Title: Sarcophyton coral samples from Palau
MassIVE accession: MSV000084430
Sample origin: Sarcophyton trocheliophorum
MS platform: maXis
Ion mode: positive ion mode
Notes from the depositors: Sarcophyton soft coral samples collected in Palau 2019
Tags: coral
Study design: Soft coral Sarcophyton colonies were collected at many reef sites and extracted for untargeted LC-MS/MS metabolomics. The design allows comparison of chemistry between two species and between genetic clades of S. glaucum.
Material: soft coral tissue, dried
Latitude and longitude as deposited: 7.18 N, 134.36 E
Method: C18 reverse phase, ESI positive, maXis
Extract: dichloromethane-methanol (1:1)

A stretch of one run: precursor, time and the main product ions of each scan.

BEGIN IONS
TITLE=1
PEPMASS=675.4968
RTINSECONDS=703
293.1255 100
294.1290 11
673.5352 3
675.4957 58
END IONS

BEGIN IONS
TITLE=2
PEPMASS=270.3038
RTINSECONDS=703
85.0739 3
97.0760 2
102.1000 5
158.1713 3
184.1906 4
186.2044 29
226.2379 17
227.2402 4
268.2503 4
270.3037 100
END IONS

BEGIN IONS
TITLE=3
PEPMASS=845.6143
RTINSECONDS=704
205.0683 2
221.1032 2
224.1888 2
251.0757 2
279.0749 14
280.0782 3
297.0843 7
298.0927 2
355.1865 2
673.4730 3
674.4686 1
733.5030 2
734.4949 2
755.6524 1
785.5921 7
786.6071 5
787.6013 1
826.6130 1
842.6512 12
843.4012 1
843.6448 7
845.6124 100
END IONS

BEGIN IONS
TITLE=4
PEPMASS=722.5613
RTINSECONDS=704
104.0813 24
105.0841 4
132.0792 13
158.9380 2
224.1864 5
237.0963 2
279.1436 3
361.2295 2
377.1555 3
433.3211 4
438.2969 3
522.5249 3
590.5427 4
591.5566 4
658.5764 3
685.4380 12
686.4391 6
719.5227 5
719.5909 6
720.5416 4
720.6447 5
722.5593 100
END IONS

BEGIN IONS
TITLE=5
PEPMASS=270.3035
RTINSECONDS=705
83.0575 5
97.0735 3
102.1011 7
186.2039 40
187.2067 8
226.2392 10
227.2420 7
230.1276 3
254.2314 3
268.2489 5
270.3030 100
END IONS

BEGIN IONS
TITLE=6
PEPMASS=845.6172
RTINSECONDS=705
128.1202 3
180.1317 1
189.0699 2
207.0862 2
224.1843 2
251.0784 2
279.0773 12
297.0887 7
355.1824 2
373.1904 2
673.4710 3
674.4750 3
733.4906 2
734.4927 3
774.5756 2
785.6003 8
786.5902 5
827.6191 2
842.6566 7
843.6315 4
843.6895 4
845.6167 100
END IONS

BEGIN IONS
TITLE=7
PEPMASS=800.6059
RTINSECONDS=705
104.0810 11
132.0784 14
167.9617 3
168.9651 1
173.1320 2
184.0533 10
185.0605 2
237.0902 2
249.1061 2
293.1282 1
331.2559 1
372.2573 2
447.2886 2
732.5731 2
733.5651 3
739.5270 2
796.5281 3
797.5334 26
797.6130 5
798.5281 10
798.6494 6
800.6066 100
END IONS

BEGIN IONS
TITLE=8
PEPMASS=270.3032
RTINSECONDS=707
69.0398 2
83.0568 2
121.0793 3
142.1322 2
186.2042 36
187.2060 4
226.2390 20
227.2395 3
270.3040 100
END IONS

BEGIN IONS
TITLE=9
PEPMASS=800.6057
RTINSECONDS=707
104.0812 20
132.0793 9
133.0856 2
178.0918 2
184.0554 10
355.1772 3
385.1665 2
429.3259 2
437.1864 2
472.3637 2
729.5481 2
731.5610 2
735.5814 2
783.5912 2
796.5258 4
797.4580 2
797.5268 17
797.6569 5
798.5313 5
798.5942 8
798.6457 5
800.6043 100
END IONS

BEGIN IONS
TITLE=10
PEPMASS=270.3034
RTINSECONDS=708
102.1018 3
111.0928 3
184.1871 4
186.2043 42
187.2038 5
226.2372 15
227.2393 2
230.1254 2
256.2563 2
270.3030 100
END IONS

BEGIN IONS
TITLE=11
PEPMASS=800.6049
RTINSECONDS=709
104.0812 19
132.0779 10
167.9599 2
178.0903 2
184.0556 7
185.9700 2
197.0629 1
226.9312 1
291.1447 2
355.1809 5
356.1753 1
393.1912 1
796.5210 4
797.4612 2
797.5320 11
797.6116 5
797.6564 4
798.4583 2
798.5331 6
798.5923 8
798.6910 3
800.6058 100
END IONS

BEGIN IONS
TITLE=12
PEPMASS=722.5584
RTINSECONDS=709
72.9988 3
104.0809 26
121.0755 3
132.0790 7
133.0789 2
224.1848 3
315.1806 4
357.1596 2
407.2032 2
463.3446 3
591.5497 2
658.5665 4
685.4384 11
686.4391 4
706.4935 2
719.4677 2
719.5128 3
719.6173 2
720.3639 2
720.5745 6
720.6390 3
722.5581 100
END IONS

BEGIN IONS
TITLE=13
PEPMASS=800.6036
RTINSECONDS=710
95.0634 1
104.0809 16
132.0798 12
167.9592 3
178.0892 2
184.0544 9
355.1788 8
356.1857 2
389.2768 2
393.1347 1
424.3226 1
452.3585 2
729.5621 2
731.5873 2
738.5066 2
796.5297 3
797.5334 18
797.6220 4
798.5251 5
798.5881 7
798.6676 3
800.6059 100
END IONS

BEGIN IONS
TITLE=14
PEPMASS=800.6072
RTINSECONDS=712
104.0810 16
105.0848 2
132.0792 9
133.0801 1
167.9634 2
184.0556 6
207.0834 2
472.3605 2
544.3638 1
660.4470 1
660.9722 2
731.5549 2
738.4932 2
796.5383 3
797.4302 1
797.5297 16
797.6473 5
797.7411 1
798.5349 5
798.5928 7
798.6666 4
800.6043 100
END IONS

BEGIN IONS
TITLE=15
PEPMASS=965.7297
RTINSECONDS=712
181.0805 2
309.2677 2
310.2738 1
391.1874 2
411.1943 2
539.2438 2
540.2510 2
687.2736 2
778.5831 1
796.5507 2
828.6744 1
894.5492 3
965.7308 100
END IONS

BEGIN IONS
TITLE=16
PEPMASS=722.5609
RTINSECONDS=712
104.0812 19
128.1188 2
132.0800 7
168.0438 2
178.0884 2
193.0643 2
331.1819 3
357.1559 5
359.1525 2
377.2930 2
463.3477 3
472.3537 3
587.5378 2
588.5399 2
591.5543 3
685.4403 14
686.4383 2
719.5628 6
719.6777 2
720.5283 4
720.6674 3
722.5584 100
END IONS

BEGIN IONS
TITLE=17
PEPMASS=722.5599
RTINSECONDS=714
104.0813 23
132.0784 15
161.1146 2
168.0459 3
178.0914 4
300.2155 2
337.2261 2
339.1407 3
357.1502 4
357.2009 2
466.3163 3
472.3561 2
525.2318 2
685.3891 3
685.4341 14
685.5217 3
686.4398 3
719.5628 4
720.6065 4
722.5574 100
END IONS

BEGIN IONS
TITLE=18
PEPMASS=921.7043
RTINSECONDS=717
309.2681 2
565.2377 1
579.2484 1
621.2704 2
622.2716 1
623.2753 1
625.2164 8
626.2269 5
627.2231 6
639.2820 3
640.2794 3
642.2215 2
643.2333 4
644.2355 3
645.2568 2
854.6268 1
917.5824 1
918.5811 5
918.6996 1
919.5842 2
919.6483 2
921.7049 100
END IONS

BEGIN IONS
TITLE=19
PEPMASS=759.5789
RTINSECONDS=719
129.9780 1
145.0795 1
146.0829 1
161.1127 1
201.1517 1
255.1989 2
257.2131 1
349.1880 1
369.3454 1
371.2496 1
375.2457 2
405.1787 1
407.3619 1
423.2003 1
535.3214 3
647.4484 14
648.4565 6
649.4693 1
756.5893 1
757.3876 1
757.5917 5
759.5775 100
END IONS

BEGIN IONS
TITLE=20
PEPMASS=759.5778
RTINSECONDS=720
83.0559 1
95.0573 1
101.0457 1
133.0794 1
161.1098 1
331.1732 1
375.2433 1
377.2250 1
381.3371 1
387.2484 1
408.3628 1
409.3725 1
423.1885 1
535.3204 6
536.3325 2
647.4473 13
648.4423 4
649.4526 2
756.5869 1
757.5828 5
757.6171 4
759.5759 100
END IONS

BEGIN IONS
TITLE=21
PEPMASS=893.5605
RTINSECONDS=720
539.2405 100
540.2433 37
541.2208 7
583.2243 5
614.2550 4
615.2576 37
616.2612 16
763.5231 4
764.5175 4
893.5616 57
END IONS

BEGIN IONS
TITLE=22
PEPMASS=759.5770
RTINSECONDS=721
83.0575 1
97.0762 1
135.0941 1
147.9884 1
161.1129 1
187.1305 1
226.9355 1
229.1740 1
286.2444 1
349.1904 2
377.2277 1
423.1933 1
517.2795 1
535.3227 4
536.3275 1
647.4486 11
648.4526 5
649.4496 1
756.6064 1
756.6567 1
757.5861 7
759.5765 100
END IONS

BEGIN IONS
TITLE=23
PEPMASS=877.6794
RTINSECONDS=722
309.2704 1
310.2705 1
534.2457 2
536.2598 1
564.4377 1
593.2793 4
594.2742 11
595.2798 10
596.2857 4
597.2891 1
685.4709 1
811.4576 3
811.6430 1
812.4736 1
813.4695 1
873.5832 1
874.5865 5
874.6813 1
875.5895 2
875.6774 1
875.7307 1
877.6778 100
END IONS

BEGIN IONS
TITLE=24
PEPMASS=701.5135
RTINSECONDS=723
293.1255 100
294.1283 15
317.1651 4
699.5363 5
701.5131 79
END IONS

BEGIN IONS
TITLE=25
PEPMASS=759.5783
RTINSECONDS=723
97.0763 1
101.0440 1
123.0893 1
147.9905 1
226.9380 1
255.1983 2
257.2143 1
283.0989 1
349.1902 4
349.2617 1
350.1920 1
535.3208 2
536.3375 1
647.4503 11
648.4520 4
740.5628 1
756.6226 2
757.4038 1
757.4583 1
757.5804 9
757.6586 1
759.5784 100
END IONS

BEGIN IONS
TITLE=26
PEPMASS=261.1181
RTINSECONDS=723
133.0800 7
161.1107 5
261.1174 100
END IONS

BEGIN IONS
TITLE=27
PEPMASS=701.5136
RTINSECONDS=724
293.1250 100
294.1285 14
317.1624 4
699.5320 4
701.5126 76
END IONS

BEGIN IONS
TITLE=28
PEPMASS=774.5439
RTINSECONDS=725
104.0812 8
120.9427 28
132.0788 5
145.9768 9
163.9887 48
184.0553 5
307.2893 22
414.2688 6
445.2640 6
463.2179 23
611.5374 15
612.5394 7
633.5231 38
634.5222 16
635.5282 6
651.5318 7
731.5005 92
732.5068 50
733.5052 14
771.6248 10
772.5729 76
774.5447 100
END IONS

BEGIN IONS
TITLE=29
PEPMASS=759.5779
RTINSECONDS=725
135.0967 1
179.1288 1
184.0526 1
185.1149 1
203.1597 1
255.2001 1
293.2032 1
349.1906 7
350.1935 2
383.3638 1
389.2538 1
535.3247 2
536.3251 1
647.4479 11
648.4526 4
649.4668 1
651.5304 1
756.4568 1
756.5879 3
757.3973 1
757.5752 12
759.5764 100
END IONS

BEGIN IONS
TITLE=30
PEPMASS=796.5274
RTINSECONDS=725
104.0811 10
124.9123 2
128.1205 2
132.0797 6
167.9603 12
184.0554 33
185.0612 2
185.9724 7
194.9855 2
349.2009 2
371.2520 2
383.3499 1
389.2572 1
735.4839 3
736.4948 2
737.4885 2
738.4957 1
753.4808 4
793.6481 2
794.5120 2
794.6654 4
796.5276 100
END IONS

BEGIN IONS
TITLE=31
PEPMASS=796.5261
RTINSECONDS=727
104.0813 6
124.9139 2
128.1181 1
132.0777 2
167.9605 13
184.0549 29
185.0575 3
185.9719 5
224.1846 1
226.0084 2
349.1989 1
383.3578 1
735.4872 2
736.4871 1
738.5012 1
753.4825 3
754.4848 2
792.6499 2
793.5145 1
793.6542 3
794.6553 2
796.5244 100
END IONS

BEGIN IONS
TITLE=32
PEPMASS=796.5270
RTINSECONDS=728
104.0812 4
124.9141 2
132.0801 2
167.9608 10
184.0555 37
185.0587 3
185.9733 4
226.0095 2
361.2642 2
753.4872 3
793.5146 1
793.6588 2
794.6618 2
796.5265 100
END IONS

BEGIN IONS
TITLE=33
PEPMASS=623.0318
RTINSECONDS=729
289.9317 4
290.9164 5
331.9446 9
351.9520 6
393.9640 20
395.9597 4
413.9728 11
415.9684 13
455.9834 17
475.9886 16
477.9855 34
478.9883 4
540.0046 91
541.0087 8
558.0159 30
623.0322 100
END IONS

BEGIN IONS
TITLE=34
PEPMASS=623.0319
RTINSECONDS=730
289.9302 4
291.9282 4
331.9454 10
351.9513 5
393.9638 16
395.9639 4
413.9697 12
415.9662 7
455.9831 16
457.9782 5
475.9901 16
477.9852 31
540.0040 79
541.0076 8
558.0156 26
623.0313 100
END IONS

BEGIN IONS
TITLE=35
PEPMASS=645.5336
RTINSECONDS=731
256.2497 4
262.2405 16
263.2446 4
264.2560 82
265.2592 17
280.2522 35
281.2559 8
500.4796 25
501.4834 8
502.4957 96
503.4992 35
504.5033 10
518.4902 26
519.4918 9
520.5064 100
521.5090 35
522.5120 6
627.5232 5
END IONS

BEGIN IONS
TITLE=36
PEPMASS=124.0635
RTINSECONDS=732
62.8989 4
64.8971 3
79.0252 3
83.0316 22
84.0374 4
107.0349 12
108.0423 2
122.0720 6
124.0631 100
END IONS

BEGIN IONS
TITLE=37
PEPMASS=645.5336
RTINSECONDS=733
126.0071 5
135.0937 4
256.2516 5
262.2403 22
263.2451 5
264.2559 78
265.2585 14
280.2516 35
281.2568 6
500.4791 32
501.4829 11
502.4956 96
503.4988 36
504.5027 6
518.4905 38
519.4936 13
520.5056 100
521.5101 38
522.5132 9
627.5209 4
END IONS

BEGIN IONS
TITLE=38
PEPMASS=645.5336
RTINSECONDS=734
95.0579 3
121.0775 4
126.0080 4
135.0943 4
256.2518 5
262.2407 28
263.2437 3
264.2562 72
265.2597 17
280.2525 35
281.2560 6
500.4797 38
501.4824 15
502.4956 89
503.4986 34
504.5034 6
518.4904 39
519.4943 13
520.5064 100
521.5097 36
522.5144 8
627.5221 5
END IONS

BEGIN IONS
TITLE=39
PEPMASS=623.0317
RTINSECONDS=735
289.9313 5
331.9440 9
333.9429 4
351.9512 6
393.9639 14
413.9715 10
415.9670 9
455.9828 13
475.9894 18
477.9853 29
540.0045 86
541.0082 10
558.0140 25
623.0319 100
END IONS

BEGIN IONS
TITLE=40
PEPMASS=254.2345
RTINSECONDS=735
72.0495 5
81.0403 4
83.0565 11
106.0516 4
111.0925 5
115.9398 10
133.9562 4
139.0466 4
156.1567 6
172.0699 4
192.8590 7
199.8545 5
210.2074 4
210.8664 9
212.2214 100
213.0994 5
213.2237 16
215.8737 9
219.8583 4
227.1164 5
238.2137 4
254.2347 21
END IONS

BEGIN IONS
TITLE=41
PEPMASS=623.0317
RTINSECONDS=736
289.9325 5
331.9449 10
351.9534 7
353.9488 4
393.9655 18
395.9614 4
413.9718 14
415.9670 11
455.9835 16
457.9799 5
475.9911 20
477.9866 35
478.9862 4
540.0049 89
541.0066 10
558.0152 29
623.0321 100
END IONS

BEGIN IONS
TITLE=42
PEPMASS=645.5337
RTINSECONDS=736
256.2521 4
262.2405 31
263.2445 6
264.2563 71
265.2595 19
280.2516 43
281.2561 6
500.4803 44
501.4839 15
502.4951 100
503.4978 32
504.5023 6
518.4901 42
519.4946 16
520.5068 82
521.5115 36
522.5161 7
627.5208 4
END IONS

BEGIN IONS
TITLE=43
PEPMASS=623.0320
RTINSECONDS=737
289.9331 5
290.9159 4
329.9493 4
331.9452 9
351.9524 7
353.9473 5
393.9651 18
395.9626 4
413.9712 12
415.9676 10
455.9835 16
457.9793 5
475.9898 17
477.9860 29
478.9817 4
540.0045 80
541.0062 9
558.0154 27
623.0322 100
END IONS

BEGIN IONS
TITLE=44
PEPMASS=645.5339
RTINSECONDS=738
95.0600 4
135.0924 5
247.2271 4
256.2494 7
262.2404 40
263.2433 9
264.2568 81
265.2592 11
280.2521 39
281.2529 8
500.4809 61
501.4839 22
502.4953 100
503.5003 36
504.5009 7
518.4914 51
519.4914 20
520.5068 86
521.5102 29
522.5134 5
625.4926 4
644.0125 6
END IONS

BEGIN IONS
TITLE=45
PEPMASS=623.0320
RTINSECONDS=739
269.9243 4
289.9340 6
290.9163 4
291.9284 4
331.9452 8
351.9520 7
353.9472 4
393.9641 21
395.9595 4
413.9700 13
415.9671 10
455.9837 15
457.9791 5
475.9892 20
477.9861 33
478.9830 5
540.0042 83
541.0067 9
558.0151 28
559.0171 4
623.0316 100
END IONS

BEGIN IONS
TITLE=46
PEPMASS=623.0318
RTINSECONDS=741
269.9255 5
289.9323 6
290.9159 4
291.9286 4
329.9489 4
331.9448 12
351.9508 7
353.9481 5
373.9585 5
393.9640 23
395.9599 4
413.9717 13
415.9669 13
455.9838 17
457.9791 6
475.9903 20
477.9857 36
478.9854 4
540.0044 90
541.0068 11
558.0153 30
623.0320 100
END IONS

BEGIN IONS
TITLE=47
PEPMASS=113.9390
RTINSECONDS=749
71.8977 8
72.9075 100
73.9079 5
90.9198 33
100.9180 6
103.9181 5
END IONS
